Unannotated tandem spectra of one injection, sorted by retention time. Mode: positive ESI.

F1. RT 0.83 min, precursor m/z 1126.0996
**abundant, > 30 %** 205.097, 188.070, 922.010
**less abundant, 10–30 %** 146.060, 206.100, 189.073
**low abundance, ≤ 10 %** 923.012, 144.079, 159.089, 677.973

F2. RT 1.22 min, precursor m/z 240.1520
**abundant, > 30 %** 86.096, 156.077
**less abundant, 10–30 %** 214.128, 235.121, 110.068, 142.098, 111.072, 186.134, 211.146, 166.057
**low abundance, ≤ 10 %** 120.078, 145.077, 185.093, 85.081, 205.114, 149.027, 205.054, 213.094, 141.114, 182.088, 183.142, 211.003, 178.045, 153.068, 176.104, 199.185, 216.003, 172.081, 101.116, 165.052, 185.128, 192.132, 210.062, 230.118, 75.028, 88.036

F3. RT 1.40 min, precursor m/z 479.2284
**abundant, > 30 %** 283.104
**less abundant, 10–30 %** 229.154, 249.090, 317.101, 284.110, 299.090
**low abundance, ≤ 10 %** 280.097, 230.113, 214.052, 281.095, 270.141, 284.163, 110.070, 217.095, 187.106, 230.157, 144.078, 283.064, 476.263, 211.142, 151.063, 261.126, 335.091, 477.240, 183.150, 219.109, 253.128, 346.157, 157.097, 150.055, 257.115

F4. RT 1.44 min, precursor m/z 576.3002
**abundant, > 30 %** 261.125, 314.173, 317.682, 136.075, 576.297, 318.179, 217.119, 331.161, 110.073, 280.096
**less abundant, 10–30 %** 120.080, 155.093, 428.215, 245.128, 129.101, 244.127, 226.118, 213.123, 266.120, 249.098, 318.682, 147.076, 419.716, 468.247, 227.117, 315.174, 199.111, 363.178, 317.076, 86.095, 216.098, 470.239, 276.138, 332.166, 130.047
**low abundance, ≤ 10 %** 262.125

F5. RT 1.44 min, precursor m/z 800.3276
**abundant, > 30 %** 280.097, 335.091, 410.154, 317.080, 363.085
**less abundant, 10–30 %** 299.070, 410.655, 283.105, 345.075, 261.122
**low abundance, ≤ 10 %** 559.175, 336.094, 411.159, 281.095, 318.084, 346.089, 364.086, 136.076, 211.029

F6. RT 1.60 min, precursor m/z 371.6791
**abundant, > 30 %** 136.075, 329.025
**less abundant, 10–30 %** 292.174, 226.993, 137.081, 133.062, 86.085, 166.100, 240.134, 209.010, 320.170, 120.079, 199.175, 233.128
**low abundance, ≤ 10 %** 97.075, 255.186, 86.095, 209.126, 239.108, 322.161, 127.981, 175.122, 270.150, 303.068, 361.192, 123.098, 190.115, 129.107, 355.193, 229.104, 237.996, 271.145, 314.768, 166.057, 188.072, 191.008

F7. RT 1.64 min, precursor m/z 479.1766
**abundant, > 30 %** 251.082
**less abundant, 10–30 %** 270.146, 252.088, 173.092
**low abundance, ≤ 10 %** 185.163, 253.080, 110.068

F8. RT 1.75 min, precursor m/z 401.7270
**abundant, > 30 %** 244.126, 84.080, 110.070, 200.141, 129.104, 245.131
**less abundant, 10–30 %** 227.102, 147.110, 156.113, 233.131, 281.199, 136.078, 219.144, 171.112, 276.118, 396.271, 300.203, 147.076, 185.128, 303.065, 257.149, 299.209, 120.085, 181.096, 209.165, 186.932, 182.125, 261.122, 268.164, 138.092, 168.125, 267.083, 333.674, 204.138, 316.677, 101.105

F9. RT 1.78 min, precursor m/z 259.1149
**abundant, > 30 %** 259.114
**low abundance, ≤ 10 %** 171.105, 120.081, 130.084, 212.090, 84.083, 157.136, 114.102, 202.127, 86.079, 218.148, 87.099, 183.132, 201.925, 161.065, 147.044, 168.139, 233.125, 86.095, 127.076, 189.102, 197.090, 226.143, 133.023, 214.190, 230.116, 175.064, 183.086, 107.032, 136.989, 166.132, 198.963, 98.060, 156.074, 166.062, 184.096

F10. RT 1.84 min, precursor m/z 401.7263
**abundant, > 30 %** 244.127, 136.075, 84.078
**less abundant, 10–30 %** 147.076, 299.207, 129.103, 245.128, 130.046, 281.201, 86.097, 261.121, 282.182, 110.072, 227.099, 143.119, 173.089, 155.119
**low abundance, ≤ 10 %** 183.126, 247.142, 396.261, 111.054, 199.147, 129.080, 181.133, 183.151, 182.123, 115.090, 300.213, 378.733, 240.112, 254.121, 329.189, 349.146, 101.103, 233.131, 266.163

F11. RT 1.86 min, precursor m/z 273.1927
**abundant, > 30 %** 273.194
**less abundant, 10–30 %** 115.090, 86.096, 84.043, 175.119
**low abundance, ≤ 10 %** 256.186, 256.143, 241.131, 130.090, 214.141, 116.107, 130.053, 184.098, 111.075, 95.080, 110.070, 92.048, 142.071, 211.135, 147.111, 250.146, 88.076, 152.079, 158.085, 170.152, 221.111, 130.070, 188.075, 98.981, 168.081, 173.105, 198.967, 99.078, 116.069, 212.177, 241.074

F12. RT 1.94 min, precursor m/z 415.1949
**abundant, > 30 %** 136.075
**less abundant, 10–30 %** 227.113, 86.098, 239.102, 84.080, 119.049
**low abundance, ≤ 10 %** 137.078, 215.127, 273.142, 171.113, 354.680, 407.199, 408.204, 129.101, 214.124, 348.148, 244.137, 413.200, 113.072, 233.163, 181.097, 155.082, 338.854, 184.116, 110.070, 325.157, 379.208, 374.120, 394.708, 345.119, 121.061, 355.170, 364.740, 412.711, 355.680, 415.201

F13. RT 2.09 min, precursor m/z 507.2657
**abundant, > 30 %** 507.265, 110.071, 244.166
**less abundant, 10–30 %** 129.102, 266.162
**low abundance, ≤ 10 %** 84.081, 147.113, 377.194, 240.136, 226.156, 395.203, 438.738, 248.151, 434.215, 371.688, 130.086, 217.133, 498.253, 385.685, 488.284, 420.216, 111.074, 391.233, 120.080, 267.163, 245.167, 168.112, 83.060, 439.232, 360.677, 186.128, 181.097, 434.716, 498.759, 231.125, 244.130

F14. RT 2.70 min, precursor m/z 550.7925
**abundant, > 30 %** 230.114
**less abundant, 10–30 %** 136.076, 365.218, 155.081, 235.145, 217.133, 337.224, 231.116
**low abundance, ≤ 10 %** 183.149, 213.087, 245.128, 263.139, 127.086, 120.081, 133.061, 399.201, 360.192, 366.223, 252.135

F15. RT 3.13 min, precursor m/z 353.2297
**abundant, > 30 %** 353.232
**less abundant, 10–30 %** 351.215
**low abundance, ≤ 10 %** 333.142, 235.130, 310.118, 116.068, 309.108, 178.064, 196.139, 351.077, 85.010, 226.174, 282.134, 130.059, 188.052, 167.083, 178.123, 305.062, 183.152, 276.111, 216.138, 351.161, 127.053, 130.085, 193.127, 285.110, 220.773, 329.163, 305.108, 125.073, 126.089, 206.116, 214.055, 230.062, 306.026, 122.096

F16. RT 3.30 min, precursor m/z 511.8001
**abundant, > 30 %** 230.113, 254.211, 142.086
**less abundant, 10–30 %** 429.276, 365.217, 231.117, 255.214, 401.281, 213.086
**low abundance, ≤ 10 %** 337.220, 430.279, 132.081

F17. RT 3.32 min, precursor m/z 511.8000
**abundant, > 30 %** 230.113, 254.211
**less abundant, 10–30 %** 142.085, 215.137, 245.112, 429.275
**low abundance, ≤ 10 %** 337.224, 401.277, 255.214, 365.219, 366.213, 231.115, 143.090, 133.060, 213.083, 229.153, 251.173, 213.120, 116.070, 430.282, 271.190, 342.183, 184.105, 292.160

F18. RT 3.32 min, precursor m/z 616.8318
**abundant, > 30 %** 279.170, 344.181, 180.101, 251.177, 307.164, 445.243
**less abundant, 10–30 %** 280.168, 345.186, 84.043, 101.072, 227.105, 182.120, 252.182, 223.168, 326.167, 245.126, 86.095, 199.108, 182.150, 381.213, 247.130, 404.225, 210.921, 501.599, 229.154
**low abundance, ≤ 10 %** 308.168, 567.290, 355.165, 487.269, 607.793, 244.109, 167.116, 215.138, 469.175, 250.154, 437.737

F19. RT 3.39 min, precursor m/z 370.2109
**abundant, > 30 %** 273.135, 229.154, 301.131, 178.061
**less abundant, 10–30 %** 206.053, 188.046, 302.134, 183.151, 274.136
**low abundance, ≤ 10 %** 160.049, 86.096, 353.158, 211.152, 230.162, 242.138, 303.132, 211.118, 132.055, 207.057, 355.069, 118.023

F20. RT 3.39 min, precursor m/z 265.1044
**abundant, > 30 %** 265.107
**low abundance, ≤ 10 %** 207.123, 164.097, 136.076, 107.050, 123.119, 158.923, 182.040, 219.150, 184.127, 189.081, 210.116, 197.157, 234.977, 245.188

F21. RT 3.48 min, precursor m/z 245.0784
**abundant, > 30 %** 245.081
**less abundant, 10–30 %** 128.064, 137.069, 118.097
**low abundance, ≤ 10 %** 221.106, 154.073, 86.107, 201.064, 165.051, 204.993, 127.114, 191.094, 198.144, 120.079, 169.017, 214.064, 229.071, 240.041, 215.017

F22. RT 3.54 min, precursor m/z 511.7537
**abundant, > 30 %** 500.247, 500.746
**less abundant, 10–30 %** 491.246, 501.246
**low abundance, ≤ 10 %** 295.113, 245.116, 280.064, 189.007, 463.284, 133.099, 121.103, 275.000, 279.039, 285.121, 189.162, 311.029, 481.084, 491.743, 261.027, 335.026, 237.027, 510.237, 155.073, 124.992, 251.189, 283.146, 313.201, 468.934, 245.033, 238.033, 404.206, 209.013, 295.254, 509.190, 149.072, 167.002

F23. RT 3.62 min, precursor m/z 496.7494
**abundant, > 30 %** 485.239, 485.741
**less abundant, 10–30 %** 476.739, 476.240
**low abundance, ≤ 10 %** 170.994, 477.241, 231.015, 486.746, 265.056, 136.077, 412.205, 215.179, 347.025, 412.708, 455.184, 323.021, 486.245, 249.036, 95.083, 451.075, 81.065, 85.018, 119.084, 162.035, 201.161, 93.072, 167.058, 195.004, 130.998, 328.154, 128.058, 185.008, 193.156, 245.771, 485.290, 139.050

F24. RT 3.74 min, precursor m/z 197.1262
**abundant, > 30 %** 197.129
**less abundant, 10–30 %** 169.135, 154.068
**low abundance, ≤ 10 %** 112.078, 124.117, 177.097, 144.041, 113.964, 143.128, 192.781, 169.988, 129.024, 184.961, 127.111, 137.057, 174.979, 175.999, 180.982, 133.966, 158.004, 134.955

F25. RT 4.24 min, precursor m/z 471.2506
**abundant, > 30 %** 431.219, 447.180
**less abundant, 10–30 %** 136.931, 210.968, 154.943, 311.256, 413.204, 192.959
**low abundance, ≤ 10 %** 465.193, 351.251, 172.953, 308.946, 429.183, 311.179, 448.188, 118.920, 290.935, 120.968, 228.976, 327.245, 445.539, 431.142, 104.105, 194.997, 198.980, 432.222, 329.189, 127.112, 120.039, 278.349, 323.075, 363.915, 364.983, 449.725, 241.114, 260.073

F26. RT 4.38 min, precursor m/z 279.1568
**abundant, > 30 %** 279.159
**less abundant, 10–30 %** 165.060
**low abundance, ≤ 10 %** 116.005, 189.086, 251.152, 231.932, 161.093, 171.974, 263.129, 173.134, 236.074, 195.098, 149.026, 179.108, 191.104, 250.194, 261.071, 185.923, 235.133, 257.081, 95.084, 168.044, 274.986, 87.044, 219.099, 166.048, 197.049, 131.084, 161.024, 179.084, 214.935, 228.978

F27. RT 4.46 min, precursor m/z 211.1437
**abundant, > 30 %** 211.145
**less abundant, 10–30 %** 84.960, 86.095, 177.010, 198.097, 183.146
**low abundance, ≤ 10 %** 142.104, 165.050, 205.038, 154.073, 81.069, 158.076, 152.008, 110.059, 146.059, 109.065, 150.933, 197.063

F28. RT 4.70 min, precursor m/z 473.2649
**abundant, > 30 %** 433.231
**less abundant, 10–30 %** 313.258, 415.221
**low abundance, ≤ 10 %** 136.935, 449.188, 299.256, 154.938, 293.115, 470.745, 81.064, 194.985, 221.040, 451.197, 192.891, 197.974, 252.923, 434.238, 149.097, 156.929, 83.081, 97.101, 264.799, 404.700, 174.946, 385.681, 252.865, 295.187, 313.204, 145.994, 280.848, 352.850, 433.116, 433.440, 95.086, 172.943, 331.216

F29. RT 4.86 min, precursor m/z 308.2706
**abundant, > 30 %** 240.232, 109.075
**less abundant, 10–30 %** 241.232, 159.017, 184.998, 183.176, 97.101, 192.959, 237.063, 191.061, 85.099, 154.942, 252.044
**low abundance, ≤ 10 %** 215.998, 233.063, 260.968, 152.948, 228.172, 267.019, 144.111, 190.904, 245.074, 116.072, 244.985

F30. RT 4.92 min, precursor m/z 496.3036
**abundant, > 30 %** 355.287
**less abundant, 10–30 %** 356.288
**low abundance, ≤ 10 %** 357.292, 479.836, 400.670, 326.266, 211.206, 184.069, 452.263, 111.117, 81.068, 443.855, 352.794, 413.188, 444.491, 193.063, 352.138, 340.298

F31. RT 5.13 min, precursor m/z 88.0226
**abundant, > 30 %** 78.002, 86.005

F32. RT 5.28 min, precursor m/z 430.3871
**abundant, > 30 %** 311.293, 430.392
**less abundant, 10–30 %** 312.297
**low abundance, ≤ 10 %** 311.245, 398.051, 232.961, 260.071, 289.070, 209.087, 210.945, 343.874, 154.926, 285.250, 306.665, 139.033, 239.143, 323.025, 371.164, 289.956, 104.054, 252.966, 353.193, 372.183, 261.151, 310.689, 314.282, 425.879

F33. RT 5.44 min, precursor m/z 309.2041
**abundant, > 30 %** 309.205
**less abundant, 10–30 %** 267.080, 118.972, 139.007, 267.194
**low abundance, ≤ 10 %** 286.848, 97.062, 133.096, 166.913, 251.091, 222.153, 238.065, 237.036, 247.160, 242.014, 162.993, 217.973, 103.020, 121.101, 177.960, 206.030, 81.071, 139.076, 179.971, 160.961, 305.110, 153.926, 204.836, 224.919, 250.805

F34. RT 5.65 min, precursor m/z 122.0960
**abundant, > 30 %** 105.071
**less abundant, 10–30 %** 106.075
**low abundance, ≤ 10 %** 122.099, 96.046, 108.070

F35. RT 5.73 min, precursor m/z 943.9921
**abundant, > 30 %** 943.984
**less abundant, 10–30 %** 521.233, 816.775, 119.084, 133.972, 350.929, 631.997, 817.991, 879.042
**low abundance, ≤ 10 %** 601.253, 235.045, 489.761, 706.773, 86.096, 821.754, 210.078, 320.869, 383.001, 875.316, 879.970, 508.887, 555.684, 781.856, 877.961, 189.009, 704.229, 354.121, 628.005, 725.031, 370.777, 463.216, 728.974, 838.946, 92.956, 100.950, 926.840

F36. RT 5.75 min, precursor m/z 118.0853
**abundant, > 30 %** 118.088
**less abundant, 10–30 %** 118.120, 117.963
**low abundance, ≤ 10 %** 117.921, 118.067, 117.936

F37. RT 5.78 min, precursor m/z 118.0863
**abundant, > 30 %** 118.084
**less abundant, 10–30 %** 104.937
**low abundance, ≤ 10 %** 76.931, 90.904, 77.921, 93.944

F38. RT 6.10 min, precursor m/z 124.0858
**abundant, > 30 %** 124.085
**less abundant, 10–30 %** 83.060, 109.026, 107.059
**low abundance, ≤ 10 %** 96.041, 116.972, 115.964, 106.071, 82.010

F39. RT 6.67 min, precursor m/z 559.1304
**abundant, > 30 %** 559.128
**less abundant, 10–30 %** 301.213
**low abundance, ≤ 10 %** 225.047, 299.076, 355.071, 299.062, 278.962, 373.092, 132.994, 458.698, 223.068, 252.973, 344.979, 360.072, 412.898, 477.043, 199.053, 375.078, 402.820, 434.867, 286.999, 267.109, 201.147, 302.800, 374.750, 149.030, 280.935, 543.229, 141.894, 356.068, 521.297, 80.945, 285.016, 82.944, 236.055, 409.196

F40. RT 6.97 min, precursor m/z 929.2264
**abundant, > 30 %** 929.225
**less abundant, 10–30 %** 372.098, 371.098, 446.117
**low abundance, ≤ 10 %** 355.064, 359.023, 447.122, 430.092, 374.104, 373.090, 299.067, 267.000, 225.042, 285.012, 223.060, 149.040, 445.126, 300.061, 925.078, 925.036, 158.019, 241.095, 287.006, 239.084, 926.344, 356.055, 830.996, 298.087, 792.974, 372.141, 173.096, 191.867, 125.014, 280.969, 356.103, 915.350

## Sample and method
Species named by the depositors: Homo sapiens
Acquired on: maXis
This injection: medium: tryptic soy broth; method: C18 reverse phase, positive ESI, maXis Impact HD; material: culture supernatant; strain: Fusobacterium sp. CM21; setting: anaerobic; extract: SPE, 100% methanol elution
Dataset: HMP cultures full set
Accession: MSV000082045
